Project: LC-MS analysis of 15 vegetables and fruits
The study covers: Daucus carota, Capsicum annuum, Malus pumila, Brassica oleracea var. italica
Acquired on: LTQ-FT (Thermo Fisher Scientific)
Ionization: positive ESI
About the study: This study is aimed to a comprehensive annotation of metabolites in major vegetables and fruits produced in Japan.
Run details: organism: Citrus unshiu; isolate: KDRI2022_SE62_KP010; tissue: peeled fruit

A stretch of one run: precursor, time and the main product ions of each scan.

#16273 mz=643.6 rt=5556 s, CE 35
# tall, > 40 %
625.5
# medium, 10–40 %
287.2 335.6 355.2 365.2 371.1 539.4 555.5 569.5 576.1 583.4 607.6 611.6 616.9

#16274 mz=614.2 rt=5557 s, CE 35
# tall, > 40 %
555.5 572.2 595.5 596.5
# medium, 10–40 %
309.9 351.8 379.1 459.3 547.2 565.6 573.4 578.0 579.3 597.4

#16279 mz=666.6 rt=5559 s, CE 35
# tall, > 40 %
648.3
# medium, 10–40 %
350.3 364.3 384.4 486.1 536.3 562.0 592.3 595.0 603.4 606.4 619.6 630.8 649.6

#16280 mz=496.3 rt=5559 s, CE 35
# tall, > 40 %
184.0 478.4
# short, ≤ 10 %
317.2 438.4 450.1 455.0 466.8 479.4

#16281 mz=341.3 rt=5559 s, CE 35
# tall, > 40 %
323.3
# short, ≤ 10 %
121.0 135.1 143.0 149.1 159.0 169.0 173.1 183.1 245.1 247.3 295.2 299.2 305.2

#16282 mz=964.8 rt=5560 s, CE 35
# tall, > 40 %
497.4 634.4 649.4 687.5 710.5 811.4 888.6 918.9 927.8 946.6
# medium, 10–40 %
335.5 619.3 626.3 920.6

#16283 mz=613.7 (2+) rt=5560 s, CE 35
# tall, > 40 %
572.3 596.4
# medium, 10–40 %
307.4 503.2 553.2 567.5 568.5 573.1 578.6 579.3 582.4 595.6 597.3 613.6

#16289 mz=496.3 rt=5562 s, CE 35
# tall, > 40 %
184.0 478.4
# short, ≤ 10 %
258.3 354.3 422.3 435.6 438.3 440.7 451.7 454.7 468.5 473.1 479.3 495.9

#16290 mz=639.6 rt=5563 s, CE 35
# tall, > 40 %
389.3 621.3
# medium, 10–40 %
369.4 371.3 373.3 387.4 406.6 407.4 535.3 551.3 579.4 611.6
# short, ≤ 10 %
307.1 603.6

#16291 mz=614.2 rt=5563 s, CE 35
# tall, > 40 %
572.4 595.8
# medium, 10–40 %
255.1 319.3 351.2 395.4 447.5 467.5 486.8 495.7 564.4 568.5 596.8 597.4

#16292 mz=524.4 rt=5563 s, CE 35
# tall, > 40 %
506.4
# medium, 10–40 %
184.1 185.0 505.5
# short, ≤ 10 %
165.9 185.9 357.3 461.6 478.3 482.6 495.6 501.3 504.4 515.2

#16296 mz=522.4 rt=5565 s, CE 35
# tall, > 40 %
504.4
# medium, 10–40 %
184.1

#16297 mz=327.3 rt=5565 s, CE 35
# tall, > 40 %
310.2
# medium, 10–40 %
309.3
# short, ≤ 10 %
129.0 129.9 198.1 213.0 214.2 227.1 228.1 249.3 250.2 268.1 282.2 292.3

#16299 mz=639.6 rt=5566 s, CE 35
# tall, > 40 %
389.4 407.1 621.4
# medium, 10–40 %
369.1 371.4 373.3 387.4 388.8 565.4 603.7 611.4
# short, ≤ 10 %
449.4 537.5 607.4

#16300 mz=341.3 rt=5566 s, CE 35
# tall, > 40 %
323.3
# short, ≤ 10 %
109.1 121.0 134.9 143.0 158.9 169.0 172.9 183.0 187.1 209.1 247.3 295.0 305.3

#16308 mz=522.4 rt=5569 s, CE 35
# tall, > 40 %
504.5
# medium, 10–40 %
184.1

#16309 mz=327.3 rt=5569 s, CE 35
# tall, > 40 %
310.3
# short, ≤ 10 %
128.9 130.0 144.0 213.2 214.2 227.1 228.1 249.5 250.2 282.2 292.4 297.0 300.0

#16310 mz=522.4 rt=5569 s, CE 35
# tall, > 40 %
184.0 505.4 506.4
# medium, 10–40 %
185.0
# short, ≤ 10 %
186.0 436.3 482.7 504.6

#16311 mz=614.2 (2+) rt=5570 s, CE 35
# tall, > 40 %
572.3 573.2 578.2 579.1 595.5 596.3
# medium, 10–40 %
409.0 529.5 554.5 555.6 566.4 567.7 568.4 597.4

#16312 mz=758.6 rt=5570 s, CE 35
# tall, > 40 %
419.4 567.4 665.3 740.8
# medium, 10–40 %
318.4 381.1 398.6 568.5 644.7 699.0 704.0 714.5 735.5 739.9

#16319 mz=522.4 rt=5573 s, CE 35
# tall, > 40 %
504.5
# medium, 10–40 %
184.0

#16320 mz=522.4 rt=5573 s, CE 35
# tall, > 40 %
506.4
# medium, 10–40 %
184.0 185.0 505.4
# short, ≤ 10 %
186.0 341.6 461.4 504.5

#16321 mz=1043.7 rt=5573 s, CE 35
# tall, > 40 %
504.5 522.4
# short, ≤ 10 %
443.0 445.4 469.1 536.4 606.5 625.4 686.7 909.9 969.4 984.7 1020.1 1026.2

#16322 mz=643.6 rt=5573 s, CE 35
# tall, > 40 %
335.5 625.3
# medium, 10–40 %
325.2 385.3 397.2 425.3 453.2 477.6 495.3 555.4 583.4 597.5 607.1 626.5

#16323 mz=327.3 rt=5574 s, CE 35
# tall, > 40 %
310.2
# medium, 10–40 %
309.5
# short, ≤ 10 %
111.0 129.0 129.9 143.1 213.1 214.0 227.1 228.1 249.2 250.1 282.2 292.4

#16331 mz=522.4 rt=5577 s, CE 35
# tall, > 40 %
505.5
# medium, 10–40 %
184.0 504.4
# short, ≤ 10 %
185.0

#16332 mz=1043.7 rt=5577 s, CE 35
# tall, > 40 %
504.4 522.4
# medium, 10–40 %
625.3
# short, ≤ 10 %
445.4 536.4 984.7 1025.4

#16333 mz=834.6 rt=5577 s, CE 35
# tall, > 40 %
496.5
# medium, 10–40 %
419.3
# short, ≤ 10 %
339.3 403.4 437.3 478.2 547.6 776.8 805.1 816.7

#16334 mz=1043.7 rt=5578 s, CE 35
# tall, > 40 %
522.4
# medium, 10–40 %
504.4 505.4 523.5
# short, ≤ 10 %
434.4 446.6 536.5 537.7 625.3 626.4 705.0 984.3 985.5

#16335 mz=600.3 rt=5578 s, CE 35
# tall, > 40 %
262.1
# medium, 10–40 %
582.5
# short, ≤ 10 %
182.0 185.1 203.0 244.1 339.5 415.3 497.9 504.5 563.6 565.4 581.9 583.4
